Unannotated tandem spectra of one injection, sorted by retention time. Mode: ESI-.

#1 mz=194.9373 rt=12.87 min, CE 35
60.0532[7%]
61.0594[6%]
78.9588[21%]
87.0418[7%]
88.0148[17%]
88.0481[18%]
89.0211[36%]
89.0544[9%]
90.0274[6%]
96.9599[100%]
96.9692[23%]
112.0148[12%]
113.0211[31%]
114.0273[21%]

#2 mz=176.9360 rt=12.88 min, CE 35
59.0136[5%]
78.9588[100%]
96.9598[24%]

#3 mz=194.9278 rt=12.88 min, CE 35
60.0532[4%]
78.9588[9%]
87.0418[3%]
88.0148[9%]
88.0481[9%]
89.0211[18%]
89.0544[5%]
90.0274[3%]
96.9599[100%]
112.0148[7%]
113.0211[15%]
114.0273[10%]

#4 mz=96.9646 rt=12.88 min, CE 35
78.9589[100%]
79.9571[82%]

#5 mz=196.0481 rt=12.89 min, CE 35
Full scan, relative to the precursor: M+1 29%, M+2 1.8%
88.0147[18%]
88.0481[14%]
89.0182[20%]
89.0211[41%]
89.0514[26%]
90.0244[40%]
90.0577[14%]
96.9598[100%]
97.9592[49%]
97.9640[12%]
98.9556[41%]
113.0180[18%]
114.0244[47%]
115.0306[37%]

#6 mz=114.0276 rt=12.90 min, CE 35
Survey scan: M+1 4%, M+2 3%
41.9982[59%]
42.0092[75%]
42.0425[46%]
42.9416[16%]
42.9673[17%]
51.0797[17%]
66.9539[19%]
67.0188[34%]
68.9955[100%]
69.0312[23%]
69.9989[94%]
114.0272[68%]

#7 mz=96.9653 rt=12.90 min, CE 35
78.9589[100%]
79.9571[84%]

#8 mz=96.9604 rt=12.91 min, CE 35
78.9589[75%]
79.9571[58%]
96.9599[100%]

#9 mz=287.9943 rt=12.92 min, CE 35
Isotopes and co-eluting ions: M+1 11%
59.0135[100%]
96.9597[3%]
143.9516[5%]

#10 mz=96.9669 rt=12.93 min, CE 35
78.9589[100%]
79.9571[41%]

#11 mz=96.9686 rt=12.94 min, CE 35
78.9588[100%]
79.9571[32%]

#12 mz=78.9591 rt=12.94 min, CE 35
61.0178[1%]
62.9639[4%]
78.9588[100%]

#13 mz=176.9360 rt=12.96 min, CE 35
59.0136[3%]
78.9588[100%]

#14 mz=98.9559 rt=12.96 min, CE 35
40.0658[2%]
41.9982[6%]
55.0187[2%]
78.9588[17%]
78.9654[69%]
79.9572[4%]
80.9630[45%]
81.9529[55%]
81.9613[8%]
96.9760[18%]
98.9556[100%]

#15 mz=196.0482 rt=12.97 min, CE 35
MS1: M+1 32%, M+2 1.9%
60.0531[14%]
61.0594[14%]
78.9587[22%]
88.0148[42%]
88.0452[16%]
88.0481[29%]
89.0182[36%]
89.0211[74%]
89.0514[47%]
90.0244[68%]
90.0577[23%]
113.0181[32%]
114.0244[100%]
115.0307[66%]

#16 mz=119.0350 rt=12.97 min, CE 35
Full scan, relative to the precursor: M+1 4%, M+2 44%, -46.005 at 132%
59.0136[100%]

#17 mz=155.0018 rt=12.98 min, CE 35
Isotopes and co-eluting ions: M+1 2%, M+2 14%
59.0136[100%]
78.9588[4%]

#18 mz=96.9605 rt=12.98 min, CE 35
78.9588[100%]
79.9571[15%]
96.9599[26%]

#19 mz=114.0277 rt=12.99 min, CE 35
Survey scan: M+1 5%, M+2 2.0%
41.9982[52%]
42.0092[100%]
42.0425[53%]
67.0188[49%]
68.0250[24%]
68.9955[96%]
69.9989[71%]
77.8816[15%]
89.8673[16%]
114.0273[52%]

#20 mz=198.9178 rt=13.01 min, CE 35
78.9588[100%]

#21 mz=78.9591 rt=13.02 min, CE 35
62.9639[5%]
78.9588[100%]

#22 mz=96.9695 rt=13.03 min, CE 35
78.9588[100%]
79.9571[13%]
96.9693[6%]

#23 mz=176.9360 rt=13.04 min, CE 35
78.9588[100%]

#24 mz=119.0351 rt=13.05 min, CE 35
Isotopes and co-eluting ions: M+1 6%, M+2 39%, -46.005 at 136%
59.0136[100%]

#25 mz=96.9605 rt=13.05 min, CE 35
78.9588[100%]
79.9571[12%]
96.9598[21%]

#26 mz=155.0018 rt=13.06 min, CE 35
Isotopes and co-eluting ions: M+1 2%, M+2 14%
59.0136[100%]
78.9588[3%]

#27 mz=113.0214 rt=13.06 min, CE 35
68.9955[100%]

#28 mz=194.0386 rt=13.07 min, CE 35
59.0469[13%]
60.0532[14%]
78.9588[100%]
87.0085[10%]
87.0418[35%]
88.0148[68%]
88.0481[26%]
89.0211[50%]
90.0274[7%]
96.9598[21%]
96.9693[81%]
112.0148[53%]
113.0210[68%]
114.0274[11%]

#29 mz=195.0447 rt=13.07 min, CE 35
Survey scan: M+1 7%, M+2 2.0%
60.0531[18%]
61.0594[15%]
78.9588[58%]
87.0418[17%]
88.0148[46%]
88.0481[50%]
89.0210[100%]
89.0543[23%]
90.0273[16%]
96.9598[14%]
96.9693[62%]
112.0148[33%]
113.0210[82%]
114.0273[55%]

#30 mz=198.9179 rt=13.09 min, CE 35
78.9588[100%]

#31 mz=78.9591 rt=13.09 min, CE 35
62.9639[4%]
78.9588[100%]

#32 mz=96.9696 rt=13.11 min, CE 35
78.9588[100%]
79.9571[9%]
96.9693[6%]

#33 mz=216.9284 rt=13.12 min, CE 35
59.0136[100%]
78.9588[61%]
96.9599[10%]
96.9694[64%]
174.9922[6%]

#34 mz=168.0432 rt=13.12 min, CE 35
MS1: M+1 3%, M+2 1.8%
78.9588[100%]

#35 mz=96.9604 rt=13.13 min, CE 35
78.9588[100%]
79.9571[9%]
96.9598[16%]

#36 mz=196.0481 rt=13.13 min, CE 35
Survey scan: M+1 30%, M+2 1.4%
60.0531[18%]
61.0565[20%]
88.0148[38%]
88.0451[23%]
88.0481[33%]
89.0182[46%]
89.0211[94%]
89.0515[67%]
90.0244[99%]
90.0577[32%]
113.0181[32%]
113.0213[22%]
114.0244[100%]
115.0307[89%]

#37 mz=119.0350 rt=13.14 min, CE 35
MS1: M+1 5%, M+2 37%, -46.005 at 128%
59.0135[100%]

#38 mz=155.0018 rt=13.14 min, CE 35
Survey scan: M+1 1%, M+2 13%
59.0136[100%]

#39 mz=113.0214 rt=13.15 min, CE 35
68.9955[100%]

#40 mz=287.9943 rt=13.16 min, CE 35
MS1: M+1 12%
59.0136[100%]
78.9588[3%]
143.9518[4%]

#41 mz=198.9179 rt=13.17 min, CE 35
59.0135[3%]
78.9587[100%]

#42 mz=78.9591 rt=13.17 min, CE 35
59.0135[1%]
62.9638[5%]
78.9588[100%]

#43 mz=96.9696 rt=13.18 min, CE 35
78.9588[100%]
79.9571[7%]
96.9693[7%]

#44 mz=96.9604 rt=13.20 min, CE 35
78.9588[100%]
79.9571[7%]
96.9599[11%]

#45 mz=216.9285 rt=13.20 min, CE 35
59.0136[100%]
78.9588[44%]
96.9693[50%]
174.9921[6%]

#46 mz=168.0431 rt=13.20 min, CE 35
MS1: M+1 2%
78.9588[100%]

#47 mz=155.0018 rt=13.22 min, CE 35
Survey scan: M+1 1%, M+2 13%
59.0136[100%]

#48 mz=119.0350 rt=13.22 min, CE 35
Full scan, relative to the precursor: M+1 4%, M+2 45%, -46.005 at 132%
59.0135[100%]

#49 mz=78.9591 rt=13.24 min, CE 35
61.0179[1%]
62.9639[4%]
78.9588[100%]

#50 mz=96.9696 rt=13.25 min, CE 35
78.9588[100%]
79.9571[5%]
96.9693[6%]

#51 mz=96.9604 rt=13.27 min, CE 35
78.9588[100%]
79.9571[5%]
96.9599[9%]

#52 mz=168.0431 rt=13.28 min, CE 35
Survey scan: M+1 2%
78.9588[100%]

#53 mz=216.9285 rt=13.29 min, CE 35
59.0136[100%]
78.9588[39%]
96.9693[42%]
174.9921[7%]

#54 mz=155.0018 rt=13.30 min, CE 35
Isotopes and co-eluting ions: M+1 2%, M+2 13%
59.0136[100%]

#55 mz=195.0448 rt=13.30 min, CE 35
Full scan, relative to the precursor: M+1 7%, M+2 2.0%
60.0531[17%]
61.0565[17%]
88.0148[45%]
88.0452[20%]
88.0481[32%]
89.0181[35%]
89.0211[70%]
89.0514[53%]
90.0244[79%]
90.0578[26%]
113.0180[30%]
113.0216[16%]
114.0244[100%]
115.0307[76%]

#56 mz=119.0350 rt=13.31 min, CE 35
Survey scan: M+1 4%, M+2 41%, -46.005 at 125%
59.0136[100%]

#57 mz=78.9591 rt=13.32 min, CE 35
59.0134[1%]
62.9638[3%]
78.9588[100%]

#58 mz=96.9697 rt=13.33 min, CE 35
78.9588[100%]
79.9570[4%]
96.9693[6%]

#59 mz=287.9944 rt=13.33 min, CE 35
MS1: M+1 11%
59.0136[100%]
143.9517[4%]

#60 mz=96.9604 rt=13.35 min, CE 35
78.9588[100%]
79.9571[4%]
96.9599[7%]

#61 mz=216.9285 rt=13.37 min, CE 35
59.0136[100%]
78.9588[29%]
96.9693[35%]
174.9921[7%]

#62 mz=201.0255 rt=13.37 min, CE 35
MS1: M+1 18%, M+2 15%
59.0136[100%]
78.9588[6%]

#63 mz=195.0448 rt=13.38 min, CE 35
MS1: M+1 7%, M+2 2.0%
60.0531[20%]
61.0594[16%]
68.0249[6%]
78.9588[30%]
87.0418[17%]
88.0148[48%]
88.0480[53%]
89.0210[100%]
89.0543[24%]
90.0273[16%]
96.9693[31%]
112.0147[32%]
113.0210[81%]
114.0272[57%]

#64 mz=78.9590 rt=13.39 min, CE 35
60.0167[1%]
61.0178[1%]
62.9639[4%]
75.0263[1%]
78.9588[100%]

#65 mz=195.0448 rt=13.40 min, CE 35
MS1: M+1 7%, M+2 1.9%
60.0531[19%]
61.0594[18%]
88.0148[38%]
88.0481[27%]
89.0182[34%]
89.0210[76%]
89.0514[46%]
89.0545[17%]
90.0244[73%]
90.0577[19%]
113.0180[29%]
113.0216[15%]
114.0244[100%]
115.0307[76%]

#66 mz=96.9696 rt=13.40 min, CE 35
78.9588[100%]
79.9571[3%]
96.9693[6%]

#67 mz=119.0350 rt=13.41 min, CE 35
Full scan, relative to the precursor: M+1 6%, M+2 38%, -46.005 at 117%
59.0136[100%]

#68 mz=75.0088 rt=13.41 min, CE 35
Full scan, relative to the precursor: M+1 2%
53.9341[6%]
75.0085[100%]

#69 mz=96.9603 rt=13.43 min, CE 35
78.9588[100%]
79.9571[3%]
96.9598[5%]

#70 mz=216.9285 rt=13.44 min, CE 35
59.0136[100%]
78.9588[18%]
96.9693[20%]
174.9921[6%]

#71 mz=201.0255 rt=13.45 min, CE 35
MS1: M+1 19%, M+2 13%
59.0135[100%]

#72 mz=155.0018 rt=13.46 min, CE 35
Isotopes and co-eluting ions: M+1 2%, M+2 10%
59.0136[100%]

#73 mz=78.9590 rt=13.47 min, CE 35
50.7279[1%]
51.0418[1%]
53.9887[1%]
61.0179[2%]
62.9639[4%]
78.9588[100%]

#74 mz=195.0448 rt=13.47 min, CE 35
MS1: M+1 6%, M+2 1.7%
60.0531[19%]
61.0594[17%]
67.0187[6%]
78.9588[38%]
87.0418[14%]
88.0148[43%]
88.0480[52%]
89.0210[100%]
89.0543[23%]
90.0273[16%]
96.9693[37%]
112.0148[33%]
113.0210[74%]
114.0273[55%]

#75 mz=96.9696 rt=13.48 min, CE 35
78.9588[100%]
96.9693[7%]

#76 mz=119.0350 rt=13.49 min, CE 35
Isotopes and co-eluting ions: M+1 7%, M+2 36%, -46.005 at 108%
59.0136[100%]

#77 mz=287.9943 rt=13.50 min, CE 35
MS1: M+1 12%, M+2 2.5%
59.0136[100%]
143.9517[4%]

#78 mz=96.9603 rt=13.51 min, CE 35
78.9588[100%]
96.9599[4%]

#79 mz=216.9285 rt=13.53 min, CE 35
59.0136[100%]
78.9588[14%]
96.9694[14%]
174.9921[6%]

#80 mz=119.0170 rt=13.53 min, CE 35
59.0136[100%]

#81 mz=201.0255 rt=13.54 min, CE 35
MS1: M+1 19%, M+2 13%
59.0136[100%]

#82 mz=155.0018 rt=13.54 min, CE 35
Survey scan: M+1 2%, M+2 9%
59.0135[100%]

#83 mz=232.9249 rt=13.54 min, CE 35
59.0136[100%]
154.9470[7%]

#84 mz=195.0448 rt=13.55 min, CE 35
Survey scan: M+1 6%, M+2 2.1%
42.0092[6%]
60.0531[21%]
61.0594[16%]
78.9588[47%]
87.0418[17%]
88.0148[44%]
88.0480[48%]
89.0210[100%]
89.0543[24%]
90.0273[16%]
96.9693[48%]
112.0147[33%]
113.0210[81%]
114.0273[57%]

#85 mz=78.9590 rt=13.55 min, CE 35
53.9281[1%]
59.0139[1%]
60.0170[1%]
61.0179[2%]
62.9639[4%]
78.9588[100%]

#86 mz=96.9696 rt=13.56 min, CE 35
78.9588[100%]
96.9693[6%]

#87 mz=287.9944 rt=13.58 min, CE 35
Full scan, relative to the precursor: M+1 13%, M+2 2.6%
59.0136[100%]
203.9726[3%]

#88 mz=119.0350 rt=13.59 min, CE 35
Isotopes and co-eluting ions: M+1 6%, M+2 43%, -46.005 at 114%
59.0136[100%]

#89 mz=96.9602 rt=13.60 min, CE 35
78.9588[100%]
96.9598[4%]

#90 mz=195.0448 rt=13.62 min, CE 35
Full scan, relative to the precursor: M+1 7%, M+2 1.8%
60.0532[18%]
61.0594[16%]
68.0250[7%]
78.9588[61%]
87.0418[17%]
88.0148[45%]
88.0481[51%]
89.0211[100%]
89.0544[25%]
90.0273[16%]
96.9693[55%]
112.0148[34%]
113.0210[75%]
114.0273[54%]

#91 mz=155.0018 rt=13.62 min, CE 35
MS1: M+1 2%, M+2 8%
59.0136[100%]

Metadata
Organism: Homo sapiens
Acquired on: Thermo Orbitrap Fusion Lumos Tribrid
Preparation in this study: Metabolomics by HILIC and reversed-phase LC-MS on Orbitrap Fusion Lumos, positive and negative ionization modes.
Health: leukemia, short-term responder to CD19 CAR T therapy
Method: HILIC negative mode
Material: CAR-T cells
Treatment: untreated control
Title: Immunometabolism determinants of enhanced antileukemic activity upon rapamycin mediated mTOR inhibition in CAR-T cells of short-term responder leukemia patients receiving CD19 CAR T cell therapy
